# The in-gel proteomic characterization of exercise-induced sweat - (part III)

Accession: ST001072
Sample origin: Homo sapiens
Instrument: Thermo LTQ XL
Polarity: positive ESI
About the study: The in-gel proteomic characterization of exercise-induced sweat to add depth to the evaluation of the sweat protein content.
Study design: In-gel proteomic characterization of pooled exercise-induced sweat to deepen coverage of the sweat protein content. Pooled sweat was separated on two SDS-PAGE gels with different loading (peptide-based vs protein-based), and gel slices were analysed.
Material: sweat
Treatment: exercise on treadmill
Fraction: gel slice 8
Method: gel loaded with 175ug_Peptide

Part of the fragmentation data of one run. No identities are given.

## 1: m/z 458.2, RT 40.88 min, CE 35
183.2=8 | 187.1=6 | 229.1=15 | 230.2=21 | 232.9=6 | 326.3=9 | 343.2=19 | 344.5=25 |
345.2=79 | 364.1=7 | 373.0=8 | 386.2=8 | 395.2=10 | 399.0=9 | 412.1=12 | 413.2=19 |
414.3=22 | 415.1=32 | 416.9=8 | 422.0=12 | 423.2=28 | 429.6=19 | 430.2=67 | 437.8=8 |
439.4=28 | 440.1=100 | 441.1=56 | 443.0=7

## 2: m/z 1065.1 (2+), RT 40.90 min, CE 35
758.4=23 | 780.3=18 | 836.5=52 | 837.2=44 | 845.4=27 | 894.5=9 | 932.5=52 | 933.5=16 |
943.0=19 | 951.3=100 | 952.3=11 | 1028.8=13 | 1029.6=11 | 1034.0=11 | 1038.9=8 | 1045.6=59 |
1046.6=32 | 1047.4=56 | 1048.3=27 | 1084.6=13 | 1197.8=22 | 1198.7=14 | 1201.7=61 | 1202.7=28 |
1284.7=8 | 1314.8=18 | 1315.8=9 | 1335.7=9

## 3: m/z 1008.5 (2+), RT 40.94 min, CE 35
601.5=13 | 658.1=9 | 758.4=28 | 780.1=12 | 827.5=15 | 836.8=72 | 845.6=27 | 894.0=10 |
932.6=58 | 933.7=14 | 942.2=21 | 943.2=9 | 951.3=100 | 971.5=52 | 972.6=14 | 976.5=9 |
989.9=20 | 990.8=32 | 991.7=12 | 1045.7=60 | 1046.8=15 | 1084.6=28 | 1085.6=9 | 1171.8=11 |
1201.7=61 | 1202.9=17 | 1314.9=17 | 1427.8=13

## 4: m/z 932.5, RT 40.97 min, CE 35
472.4=6 | 521.4=7 | 539.3=6 | 680.6=8 | 698.5=8 | 741.4=18 | 758.5=17 | 810.0=8 |
818.0=9 | 827.6=12 | 867.7=9 | 868.6=5 | 870.4=9 | 875.2=5 | 879.6=6 | 884.4=12 |
885.4=8 | 888.5=31 | 895.4=5 | 896.1=6 | 896.7=6 | 897.4=9 | 898.5=10 | 900.9=5 |
902.6=49 | 913.6=31 | 914.6=100 | 915.6=47

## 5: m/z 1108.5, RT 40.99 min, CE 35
465.3=13 | 627.4=16 | 644.4=69 | 763.2=13 | 781.3=10 | 823.6=8 | 829.7=17 | 845.6=11 |
882.3=33 | 932.3=9 | 937.5=30 | 944.1=12 | 950.5=7 | 960.7=13 | 961.6=8 | 993.6=9 |
994.4=11 | 995.7=8 | 1045.7=17 | 1063.4=10 | 1064.5=7 | 1071.1=7 | 1072.4=8 | 1073.6=11 |
1080.6=23 | 1089.8=47 | 1090.7=64 | 1091.6=100

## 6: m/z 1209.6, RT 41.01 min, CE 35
840.8=3 | 937.4=5 | 939.4=3 | 959.3=3 | 1078.7=4 | 1096.5=5 | 1107.5=4 | 1108.6=9 |
1113.9=3 | 1117.1=3 | 1147.8=5 | 1148.7=4 | 1155.8=4 | 1163.7=5 | 1165.0=17 | 1165.8=44 |
1173.6=12 | 1174.7=19 | 1175.5=7 | 1177.4=6 | 1178.2=3 | 1181.7=20 | 1184.6=3 | 1190.1=6 |
1191.0=20 | 1191.6=100 | 1192.7=45 | 1194.1=5

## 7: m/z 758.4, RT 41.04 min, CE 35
270.3=6 | 480.1=13 | 489.2=7 | 566.4=10 | 567.4=8 | 602.5=8 | 622.6=8 | 636.1=8 |
644.0=20 | 663.8=11 | 665.0=10 | 669.7=7 | 696.5=12 | 698.0=12 | 698.9=20 | 711.7=12 |
713.9=9 | 714.6=34 | 722.2=16 | 722.9=7 | 723.6=10 | 724.6=7 | 735.5=7 | 738.1=16 |
739.1=10 | 739.8=60 | 740.5=100 | 741.5=74

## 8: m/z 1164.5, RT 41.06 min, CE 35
465.3=3 | 536.3=3 | 666.4=5 | 682.1=3 | 683.5=8 | 700.3=100 | 775.4=5 | 798.4=2 |
810.5=3 | 815.4=9 | 1056.1=3 | 1063.6=3 | 1075.7=3 | 1102.1=4 | 1106.1=3 | 1110.6=3 |
1118.0=4 | 1119.3=4 | 1120.5=13 | 1127.5=3 | 1128.5=4 | 1129.4=13 | 1141.9=4 | 1143.2=3 |
1144.0=3 | 1145.6=16 | 1146.5=40 | 1147.6=57

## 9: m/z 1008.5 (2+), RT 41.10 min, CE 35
758.4=26 | 780.3=15 | 827.7=14 | 836.8=100 | 837.7=13 | 845.5=23 | 846.5=12 | 932.5=63 |
933.6=27 | 942.2=19 | 942.9=17 | 951.0=55 | 951.9=69 | 971.5=44 | 972.5=19 | 976.1=12 |
977.7=15 | 990.3=19 | 991.6=34 | 1045.6=61 | 1046.6=26 | 1084.6=26 | 1085.6=15 | 1171.7=13 |
1201.7=50 | 1202.7=28 | 1314.8=27 | 1428.0=13

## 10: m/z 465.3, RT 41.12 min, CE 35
211.1=3 | 239.0=5 | 302.2=3 | 319.2=5 | 346.2=3 | 349.9=4 | 350.9=2 | 352.2=10 |
362.1=9 | 370.9=4 | 377.3=2 | 380.2=15 | 391.1=2 | 392.4=3 | 403.4=2 | 406.1=2 |
407.1=3 | 419.2=15 | 420.1=2 | 421.1=14 | 422.1=4 | 423.7=3 | 429.1=6 | 437.2=48 |
445.0=6 | 447.1=100 | 448.4=6 | 464.9=7

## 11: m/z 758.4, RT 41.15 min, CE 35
359.4=7 | 479.3=7 | 480.3=7 | 497.2=7 | 566.4=5 | 601.4=8 | 635.8=6 | 643.8=15 |
644.8=5 | 663.7=8 | 664.9=5 | 680.3=8 | 681.4=7 | 698.0=7 | 698.8=17 | 711.9=5 |
714.6=22 | 716.5=5 | 721.6=10 | 722.4=15 | 723.3=13 | 724.7=6 | 726.3=6 | 736.7=8 |
737.9=12 | 739.3=15 | 740.3=100 | 741.5=60

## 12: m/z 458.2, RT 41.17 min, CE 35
215.0=6 | 229.0=12 | 230.1=13 | 310.1=8 | 324.9=6 | 343.0=16 | 344.3=15 | 345.2=100 |
355.2=11 | 373.1=12 | 386.1=7 | 395.0=16 | 398.9=9 | 411.6=7 | 412.4=10 | 413.3=15 |
414.1=9 | 415.0=36 | 417.0=10 | 421.8=14 | 423.1=26 | 428.9=7 | 430.1=82 | 438.0=14 |
439.3=40 | 440.1=100 | 441.1=52 | 457.9=8

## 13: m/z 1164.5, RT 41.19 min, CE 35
465.1=5 | 536.4=4 | 682.5=6 | 683.4=10 | 700.5=100 | 730.1=3 | 758.6=4 | 812.5=5 |
813.6=8 | 815.4=7 | 836.9=5 | 876.6=3 | 902.5=4 | 1102.5=5 | 1110.1=4 | 1113.6=4 |
1119.6=7 | 1120.6=14 | 1127.8=6 | 1128.5=3 | 1129.6=14 | 1131.5=5 | 1133.0=4 | 1135.0=4 |
1136.8=6 | 1146.5=40 | 1147.6=71 | 1150.4=5

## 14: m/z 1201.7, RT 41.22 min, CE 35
612.5=7 | 758.6=9 | 826.0=9 | 826.9=16 | 836.6=10 | 845.7=8 | 940.5=29 | 942.2=7 |
951.3=14 | 1009.5=10 | 1027.5=17 | 1045.6=22 | 1123.8=11 | 1124.7=9 | 1139.9=9 | 1141.6=42 |
1148.5=6 | 1157.4=7 | 1158.0=13 | 1165.8=10 | 1166.6=9 | 1167.5=7 | 1171.1=9 | 1171.8=17 |
1183.2=31 | 1183.9=100 | 1184.8=49 | 1186.8=7

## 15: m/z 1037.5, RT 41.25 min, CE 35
339.2=11 | 424.3=9 | 467.2=10 | 536.3=8 | 553.3=9 | 571.4=29 | 614.3=18 | 642.5=9 |
664.4=20 | 682.4=8 | 699.4=41 | 711.3=26 | 716.3=13 | 728.4=24 | 809.5=13 | 810.5=47 |
827.3=9 | 856.5=7 | 863.4=9 | 873.4=16 | 874.4=32 | 891.5=49 | 909.5=24 | 940.6=8 |
950.5=11 | 1018.9=13 | 1019.6=53 | 1020.6=100

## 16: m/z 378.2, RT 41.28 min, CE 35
237.2=8 | 265.0=100 | 333.1=15 | 360.1=4

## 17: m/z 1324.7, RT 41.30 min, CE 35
571.3=8 | 614.4=3 | 642.4=4 | 664.4=4 | 699.4=15 | 711.4=4 | 728.5=6 | 809.4=3 |
810.5=12 | 827.5=4 | 874.5=4 | 883.4=3 | 891.4=10 | 909.4=5 | 997.4=3 | 1002.5=3 |
1019.5=7 | 1020.6=19 | 1037.6=100 | 1143.5=4 | 1150.7=12 | 1160.5=5 | 1178.6=7 | 1288.8=3 |
1289.7=3 | 1305.9=4 | 1306.8=23 | 1307.7=22

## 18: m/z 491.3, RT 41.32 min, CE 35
215.0=4 | 237.2=2 | 254.0=1 | 265.1=8 | 277.2=4 | 316.2=2 | 333.2=4 | 345.2=1 |
360.1=15 | 377.4=19 | 378.1=100 | 390.4=2 | 397.1=4 | 403.1=1 | 445.2=4 | 446.2=6 |
447.0=5 | 448.0=1 | 453.0=1 | 455.1=3 | 456.0=2 | 462.6=10 | 463.2=53 | 471.2=2 |
472.5=11 | 473.2=53 | 474.1=5 | 491.1=1

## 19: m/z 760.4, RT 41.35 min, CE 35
266.2=2 | 384.2=6 | 429.0=12 | 446.4=3 | 447.1=21 | 477.3=3 | 491.2=2 | 516.0=3 |
534.1=6 | 542.3=4 | 543.3=2 | 560.1=43 | 578.3=2 | 604.4=2 | 611.2=3 | 629.3=14 |
646.7=5 | 647.4=19 | 673.2=58 | 697.2=2 | 714.0=4 | 715.4=8 | 724.4=9 | 725.3=8 |
732.3=9 | 741.1=3 | 742.2=100 | 743.4=10

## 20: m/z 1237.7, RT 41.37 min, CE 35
424.4=2 | 536.0=2 | 571.3=5 | 614.4=2 | 642.4=2 | 649.3=4 | 664.3=2 | 699.4=12 |
711.4=3 | 728.5=6 | 796.4=2 | 809.5=4 | 810.5=9 | 827.4=3 | 863.4=3 | 874.4=3 |
891.4=8 | 892.5=2 | 909.4=4 | 1019.5=5 | 1020.6=18 | 1037.6=100 | 1056.6=3 | 1073.4=7 |
1091.5=6 | 1218.8=3 | 1219.8=11 | 1220.7=16

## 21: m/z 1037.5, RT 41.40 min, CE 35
339.1=9 | 424.2=10 | 467.2=9 | 553.4=8 | 571.3=28 | 614.4=13 | 642.4=8 | 647.0=9 |
664.3=20 | 682.4=8 | 699.4=41 | 711.5=26 | 716.4=12 | 728.4=25 | 809.5=14 | 810.4=45 |
827.4=11 | 829.2=8 | 856.6=10 | 863.4=8 | 873.6=15 | 874.4=23 | 891.4=50 | 909.5=19 |
950.5=11 | 1002.5=10 | 1019.5=65 | 1020.5=100

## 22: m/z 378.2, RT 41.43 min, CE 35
237.1=9 | 265.0=100 | 333.1=17 | 334.1=1 | 359.3=1 | 360.1=5 | 361.0=1

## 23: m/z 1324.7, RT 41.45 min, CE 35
536.3=3 | 571.4=8 | 614.4=3 | 642.4=5 | 664.4=4 | 699.3=19 | 711.4=4 | 728.4=7 |
810.4=14 | 873.4=3 | 874.5=5 | 883.5=3 | 891.6=8 | 909.5=5 | 1019.6=9 | 1020.5=20 |
1037.6=100 | 1133.6=4 | 1142.4=4 | 1150.6=10 | 1160.6=8 | 1178.6=7 | 1279.8=3 | 1288.6=5 |
1289.7=6 | 1305.9=9 | 1306.8=33 | 1307.7=28

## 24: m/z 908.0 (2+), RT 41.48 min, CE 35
491.1=3 | 560.2=6 | 571.3=4 | 629.3=4 | 647.3=5 | 665.3=5 | 673.2=6 | 699.4=8 |
742.3=11 | 743.4=4 | 760.3=29 | 761.3=6 | 776.0=3 | 778.5=12 | 779.4=3 | 827.4=3 |
889.8=6 | 890.7=5 | 1037.6=100 | 1038.6=35 | 1098.5=3 | 1150.7=7 | 1151.7=3 | 1237.6=7 |
1238.7=4 | 1324.7=13 | 1325.7=6 | 1437.7=2

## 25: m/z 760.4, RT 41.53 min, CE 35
384.1=6 | 429.2=5 | 446.6=5 | 447.2=6 | 560.0=28 | 611.7=3 | 629.2=10 | 645.9=8 |
647.3=14 | 655.2=3 | 665.9=3 | 666.9=3 | 673.2=37 | 699.3=4 | 700.7=4 | 714.4=3 |
715.5=8 | 716.4=3 | 717.3=3 | 721.8=3 | 723.1=4 | 724.1=11 | 725.4=8 | 732.2=8 |
738.1=3 | 740.6=4 | 741.3=4 | 742.3=100

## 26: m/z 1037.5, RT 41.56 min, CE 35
339.2=10 | 424.2=11 | 467.3=9 | 536.3=9 | 569.3=9 | 571.3=31 | 614.5=16 | 664.2=22 |
682.4=10 | 699.5=39 | 710.3=9 | 711.4=30 | 716.4=12 | 728.4=28 | 809.4=16 | 810.4=49 |
856.4=11 | 863.4=9 | 873.4=16 | 874.4=26 | 891.4=57 | 909.6=24 | 940.6=10 | 950.6=13 |
1002.6=11 | 1018.9=15 | 1019.6=63 | 1020.5=100

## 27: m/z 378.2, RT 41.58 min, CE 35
237.0=7 | 264.9=100 | 332.5=2 | 333.1=13 | 334.1=2 | 335.0=1 | 337.1=1 | 350.1=1 |
359.4=4 | 360.1=11 | 361.0=3

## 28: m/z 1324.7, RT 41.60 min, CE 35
467.2=4 | 536.3=3 | 571.4=10 | 642.3=4 | 664.3=4 | 699.4=14 | 711.4=4 | 728.2=7 |
736.3=3 | 793.6=4 | 809.3=4 | 810.5=10 | 827.5=4 | 874.3=5 | 891.3=9 | 909.4=5 |
1002.6=4 | 1019.5=8 | 1020.6=19 | 1037.5=100 | 1143.5=4 | 1150.6=11 | 1160.5=8 | 1178.5=5 |
1289.6=6 | 1305.8=15 | 1306.7=25 | 1307.7=29

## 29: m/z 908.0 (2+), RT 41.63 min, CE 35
491.0=3 | 560.2=7 | 571.4=3 | 629.3=4 | 647.2=7 | 665.3=4 | 673.2=5 | 699.3=7 |
741.7=2 | 742.4=9 | 750.3=3 | 760.4=23 | 772.0=3 | 778.3=12 | 793.3=2 | 827.4=4 |
889.1=3 | 889.9=8 | 890.8=3 | 970.5=2 | 1037.6=100 | 1098.5=3 | 1150.7=7 | 1226.6=2 |
1237.7=5 | 1324.6=12 | 1373.5=2 | 1437.7=3

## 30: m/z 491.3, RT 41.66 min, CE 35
265.2=8 | 333.1=3 | 355.0=5 | 360.0=18 | 377.5=29 | 378.2=72 | 391.1=4 | 396.9=10 |
401.0=4 | 403.1=6 | 426.8=3 | 431.8=3 | 434.8=3 | 445.2=9 | 446.2=8 | 447.0=14 |
448.1=5 | 450.1=3 | 453.0=5 | 454.9=9 | 455.9=4 | 462.5=11 | 463.2=51 | 471.1=9 |
472.5=36 | 473.2=100 | 474.2=19 | 491.0=4

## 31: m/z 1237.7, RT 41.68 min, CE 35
571.3=9 | 578.3=3 | 649.3=6 | 664.3=4 | 699.3=13 | 711.1=4 | 728.3=4 | 729.3=3 |
810.5=10 | 827.5=4 | 874.6=3 | 891.7=11 | 992.6=3 | 1007.4=3 | 1019.5=8 | 1020.4=15 |
1037.6=100 | 1056.7=4 | 1073.6=8 | 1089.8=3 | 1090.6=3 | 1091.5=8 | 1122.9=3 | 1172.2=5 |
1207.6=5 | 1218.6=10 | 1219.7=14 | 1220.7=25

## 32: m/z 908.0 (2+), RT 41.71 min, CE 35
515.9=2 | 560.2=5 | 571.4=3 | 629.3=4 | 647.2=4 | 665.3=3 | 673.2=5 | 699.4=7 |
719.6=2 | 742.4=10 | 760.3=27 | 778.3=9 | 785.7=2 | 827.6=3 | 871.9=4 | 886.8=2 |
889.3=9 | 890.0=10 | 890.7=2 | 1037.5=100 | 1098.7=2 | 1150.7=8 | 1226.6=3 | 1237.5=6 |
1244.8=2 | 1324.8=11 | 1437.7=2 | 1505.5=2

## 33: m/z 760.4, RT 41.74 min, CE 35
429.1=9 | 446.7=10 | 447.3=9 | 560.3=38 | 624.2=7 | 625.0=6 | 629.3=9 | 645.9=20 |
647.3=25 | 666.0=7 | 667.0=6 | 673.2=56 | 697.1=6 | 698.3=6 | 699.4=7 | 700.9=11 |
714.2=7 | 715.4=16 | 716.4=8 | 723.6=14 | 724.4=17 | 725.4=11 | 732.2=11 | 738.0=10 |
739.8=11 | 741.8=100 | 742.5=69 | 743.4=18

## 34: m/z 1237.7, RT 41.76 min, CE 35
467.3=4 | 553.3=3 | 571.4=9 | 649.4=5 | 664.4=4 | 699.5=9 | 711.3=4 | 728.5=3 |
792.4=3 | 809.8=10 | 810.6=6 | 891.4=12 | 909.5=4 | 940.6=3 | 992.7=5 | 1019.6=9 |
1020.7=15 | 1036.9=14 | 1037.6=100 | 1038.5=3 | 1056.4=4 | 1073.4=16 | 1091.7=7 | 1121.7=3 |
1205.6=5 | 1218.8=15 | 1219.7=14 | 1220.7=24

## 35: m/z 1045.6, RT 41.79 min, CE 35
489.1=3 | 521.2=7 | 548.6=6 | 566.3=5 | 590.4=6 | 741.5=6 | 758.6=10 | 809.6=3 |
845.6=4 | 854.6=4 | 923.5=4 | 931.2=6 | 932.0=4 | 983.5=6 | 985.3=5 | 997.6=6 |
1000.8=5 | 1001.5=24 | 1009.8=7 | 1010.7=8 | 1011.7=4 | 1012.7=3 | 1015.6=36 | 1023.0=4 |
1025.1=9 | 1026.7=23 | 1027.6=100 | 1028.7=29

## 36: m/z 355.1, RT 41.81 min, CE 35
129.1=1 | 233.0=1 | 240.9=2 | 253.2=1 | 261.1=2 | 267.0=100 | 269.0=2 | 270.1=2 |
284.4=2 | 285.0=9 | 291.1=6 | 295.0=2 | 297.0=2 | 299.0=1 | 308.9=2 | 310.3=2 |
311.0=5 | 312.0=2 | 314.0=4 | 319.0=2 | 327.0=4 | 331.6=1 | 335.0=3 | 336.4=9 |
337.0=39 | 338.0=3 | 339.1=5 | 354.7=4

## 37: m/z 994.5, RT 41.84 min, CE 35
530.2=12 | 609.2=6 | 739.5=12 | 823.6=5 | 845.6=7 | 857.8=12 | 879.9=11 | 881.4=21 |
919.7=7 | 932.5=12 | 933.7=7 | 937.7=5 | 948.6=6 | 949.7=14 | 950.5=15 | 958.0=16 |
958.7=17 | 959.5=11 | 960.6=5 | 963.9=7 | 965.6=8 | 966.6=38 | 971.9=6 | 972.8=6 |
974.7=10 | 975.8=40 | 976.5=100 | 977.5=77

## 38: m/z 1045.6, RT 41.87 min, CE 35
521.1=7 | 573.3=3 | 634.5=6 | 680.4=3 | 698.0=5 | 741.6=8 | 758.5=13 | 827.5=4 |
845.5=7 | 930.6=6 | 931.6=3 | 932.6=4 | 983.3=6 | 992.4=5 | 997.5=6 | 998.5=4 |
999.6=4 | 1001.5=26 | 1003.7=3 | 1008.9=9 | 1009.8=8 | 1010.7=7 | 1014.9=4 | 1015.8=20 |
1023.5=3 | 1026.3=10 | 1027.5=100 | 1028.5=31

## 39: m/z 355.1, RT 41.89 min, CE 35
129.0=2 | 239.1=2 | 239.9=1 | 253.1=2 | 261.0=2 | 267.0=100 | 269.1=1 | 270.2=3 |
283.1=1 | 284.9=18 | 291.1=9 | 294.2=2 | 297.1=1 | 309.0=2 | 310.5=5 | 311.2=3 |
312.0=2 | 313.1=2 | 313.9=3 | 318.4=1 | 322.8=1 | 326.2=2 | 327.2=7 | 334.9=2 |
336.9=50 | 338.1=3 | 339.1=4 | 354.8=4

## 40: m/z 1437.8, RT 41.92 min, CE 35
649.0=5 | 693.5=5 | 699.3=20 | 710.8=4 | 711.5=6 | 728.3=8 | 809.7=7 | 810.5=7 |
873.8=4 | 874.6=5 | 891.3=7 | 1019.8=11 | 1020.6=24 | 1037.7=100 | 1073.6=7 | 1133.7=5 |
1150.8=8 | 1237.7=7 | 1273.7=9 | 1324.7=8 | 1375.1=5 | 1389.6=6 | 1392.7=4 | 1401.6=8 |
1402.6=9 | 1403.5=5 | 1419.7=44 | 1420.8=22

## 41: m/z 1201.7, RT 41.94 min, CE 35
695.4=7 | 758.5=24 | 826.5=12 | 836.5=7 | 845.5=10 | 932.6=9 | 940.7=20 | 943.0=6 |
951.1=16 | 1009.5=11 | 1027.7=15 | 1044.6=11 | 1045.6=20 | 1115.8=7 | 1123.7=14 | 1136.6=6 |
1141.7=40 | 1153.7=7 | 1157.9=29 | 1165.5=24 | 1166.4=16 | 1167.1=7 | 1170.6=8 | 1171.9=31 |
1179.3=7 | 1183.0=13 | 1183.8=100 | 1184.7=53

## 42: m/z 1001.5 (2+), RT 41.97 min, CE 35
683.3=13 | 685.2=10 | 700.4=100 | 701.5=32 | 702.3=11 | 758.5=34 | 773.0=14 | 798.2=14 |
829.8=94 | 845.6=30 | 846.6=12 | 887.3=14 | 932.5=64 | 933.6=27 | 935.5=12 | 944.0=48 |
944.8=52 | 983.8=30 | 984.6=40 | 1045.6=66 | 1046.6=26 | 1070.5=15 | 1071.6=11 | 1157.7=11 |
1187.7=54 | 1188.7=28 | 1300.7=15 | 1301.9=14

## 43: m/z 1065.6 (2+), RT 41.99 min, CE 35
601.6=13 | 758.5=25 | 759.4=12 | 780.4=17 | 827.9=17 | 836.8=100 | 845.7=28 | 846.8=13 |
932.5=72 | 933.6=30 | 942.5=25 | 943.3=14 | 950.9=72 | 951.6=93 | 952.3=20 | 1028.6=17 |
1045.6=72 | 1046.7=64 | 1047.7=65 | 1048.6=17 | 1084.7=16 | 1197.7=34 | 1201.8=75 | 1202.9=40 |
1284.8=11 | 1314.8=41 | 1315.9=11 | 1354.0=12

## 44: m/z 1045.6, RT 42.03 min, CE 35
391.2=7 | 408.0=5 | 503.3=5 | 521.2=6 | 548.4=4 | 566.5=5 | 698.4=6 | 741.4=9 |
758.6=14 | 810.5=5 | 827.4=5 | 828.5=5 | 836.5=4 | 845.5=6 | 980.6=4 | 983.7=6 |
985.6=5 | 997.8=6 | 1000.9=8 | 1001.7=30 | 1003.4=5 | 1009.7=11 | 1010.7=11 | 1015.5=38 |
1024.7=4 | 1026.8=19 | 1027.6=100 | 1028.6=42

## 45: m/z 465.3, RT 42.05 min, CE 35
211.1=2 | 221.1=3 | 239.1=6 | 251.1=3 | 336.4=3 | 350.1=4 | 351.4=3 | 352.1=13 |
362.2=9 | 370.9=5 | 380.3=15 | 393.2=4 | 403.1=3 | 406.8=4 | 419.2=14 | 420.2=3 |
421.1=12 | 422.2=3 | 423.9=3 | 428.6=5 | 429.3=5 | 436.6=5 | 437.3=47 | 445.1=4 |
446.5=9 | 447.2=100 | 448.2=6 | 464.9=6

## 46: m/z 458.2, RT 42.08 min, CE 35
228.9=16 | 230.0=12 | 343.2=10 | 344.4=12 | 345.1=94 | 356.0=9 | 365.1=7 | 371.4=7 |
373.1=7 | 385.7=9 | 395.1=12 | 396.1=5 | 412.0=9 | 413.2=21 | 414.1=17 | 415.1=25 |
417.0=8 | 421.4=5 | 422.3=19 | 423.2=19 | 428.9=8 | 430.1=85 | 431.2=5 | 438.0=8 |
439.3=34 | 440.1=100 | 441.2=56 | 449.1=6

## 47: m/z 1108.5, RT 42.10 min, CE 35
465.4=17 | 627.4=16 | 644.4=39 | 645.4=28 | 758.4=15 | 764.4=17 | 795.3=9 | 823.5=30 |
829.5=10 | 830.2=11 | 882.4=14 | 883.4=23 | 932.4=16 | 937.5=19 | 938.6=36 | 944.4=21 |
994.6=19 | 995.7=13 | 1001.9=10 | 1046.0=24 | 1047.0=10 | 1064.6=12 | 1073.5=14 | 1074.5=16 |
1081.5=10 | 1090.6=49 | 1091.5=100 | 1092.6=66

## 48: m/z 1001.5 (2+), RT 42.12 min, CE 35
683.1=7 | 700.4=100 | 701.4=27 | 702.3=7 | 758.5=23 | 773.3=6 | 829.8=43 | 845.4=22 |
932.5=34 | 933.6=18 | 935.5=10 | 944.0=40 | 944.8=44 | 955.5=7 | 957.6=7 | 969.4=7 |
971.4=9 | 983.1=12 | 983.7=25 | 984.6=33 | 985.5=8 | 1045.6=38 | 1046.7=14 | 1070.7=10 |
1187.8=26 | 1188.9=16 | 1300.8=16 | 1413.7=9

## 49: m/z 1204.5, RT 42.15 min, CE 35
829.1=5 | 847.1=3 | 897.5=2 | 911.2=5 | 942.7=4 | 1011.1=3 | 1047.6=4 | 1111.6=6 |
1132.5=3 | 1138.1=3 | 1139.9=11 | 1140.6=100 | 1143.0=4 | 1143.7=4 | 1150.7=3 | 1155.4=5 |
1159.3=4 | 1160.7=5 | 1167.7=3 | 1168.6=4 | 1169.2=4 | 1171.2=8 | 1172.2=3 | 1173.9=6 |
1183.6=4 | 1185.8=16 | 1186.7=18 | 1188.9=3

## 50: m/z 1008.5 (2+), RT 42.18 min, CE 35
702.2=8 | 758.5=24 | 780.3=16 | 836.5=49 | 837.2=43 | 845.6=29 | 932.6=57 | 933.6=24 |
942.4=23 | 943.3=8 | 951.4=100 | 971.5=47 | 972.6=27 | 976.6=9 | 977.5=8 | 986.5=8 |
990.7=29 | 991.6=25 | 1045.6=61 | 1046.7=24 | 1084.6=26 | 1171.6=10 | 1172.6=9 | 1201.8=54 |
1202.8=22 | 1241.7=8 | 1314.9=23 | 1315.9=10

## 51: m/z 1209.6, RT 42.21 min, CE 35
645.4=3 | 745.3=8 | 746.4=4 | 937.7=4 | 938.6=4 | 1078.4=4 | 1091.3=3 | 1096.0=3 |
1096.9=4 | 1108.7=6 | 1109.7=6 | 1147.6=5 | 1148.7=13 | 1149.6=3 | 1157.6=4 | 1164.7=9 |
1165.6=43 | 1166.6=35 | 1173.9=12 | 1174.8=14 | 1175.6=6 | 1178.1=4 | 1181.6=11 | 1182.5=9 |
1191.0=22 | 1191.8=84 | 1192.7=100 | 1193.8=16
